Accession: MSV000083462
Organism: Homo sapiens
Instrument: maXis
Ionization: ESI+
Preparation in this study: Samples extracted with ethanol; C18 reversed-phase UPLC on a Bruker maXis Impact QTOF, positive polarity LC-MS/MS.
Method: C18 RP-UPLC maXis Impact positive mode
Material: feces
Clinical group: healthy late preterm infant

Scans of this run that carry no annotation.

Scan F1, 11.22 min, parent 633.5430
633.543	100
133.976	2
319.194	1
310.285	1

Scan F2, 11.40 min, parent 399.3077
399.309	100
352.680	11
117.960	10
115.965	8
116.973	7
353.676	7
264.101	5

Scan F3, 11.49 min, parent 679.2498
365.137	100
337.105	43
366.141	22
338.108	4
365.067	4
264.271	3
367.146	3
282.279	2
243.100	2

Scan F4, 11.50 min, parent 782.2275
525.347	100
117.091	87
409.266	79
186.126	73
438.289	72
467.308	69
496.332	69
505.334	67
233.176	58
467.812	56
563.375	51
554.379	49
737.498	47
583.398	47
525.850	45
679.467	45
380.747	43
621.424	41

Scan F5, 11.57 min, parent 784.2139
784.210	100
438.286	25
525.354	21
467.311	21
447.291	20
409.270	19
496.329	18
679.454	18
233.172	15
438.785	14
389.249	14
525.849	14
737.495	14
117.092	12
554.377	12
380.243	12
186.124	12
351.219	11

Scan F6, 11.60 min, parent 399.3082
399.309	100
115.963	20
117.959	7
133.976	7
135.966	6

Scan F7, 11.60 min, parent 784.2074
784.212	100
467.309	20
438.289	16
409.263	15
505.336	12
496.331	12
563.377	11
380.248	10
621.421	10
679.454	10
447.292	10
389.249	10
467.808	9
554.375	9
438.788	9
737.509	9
409.771	9
525.353	8

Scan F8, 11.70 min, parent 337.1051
337.105	100
335.183	12
189.005	3

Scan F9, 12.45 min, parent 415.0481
149.061	100
105.033	29
239.000	26
283.028	20
150.986	6
195.011	6
168.995	5
230.995	5
212.984	5
265.011	5
150.062	4
240.002	4
220.988	3
177.001	3
106.036	3
159.977	3
194.977	2
284.028	2
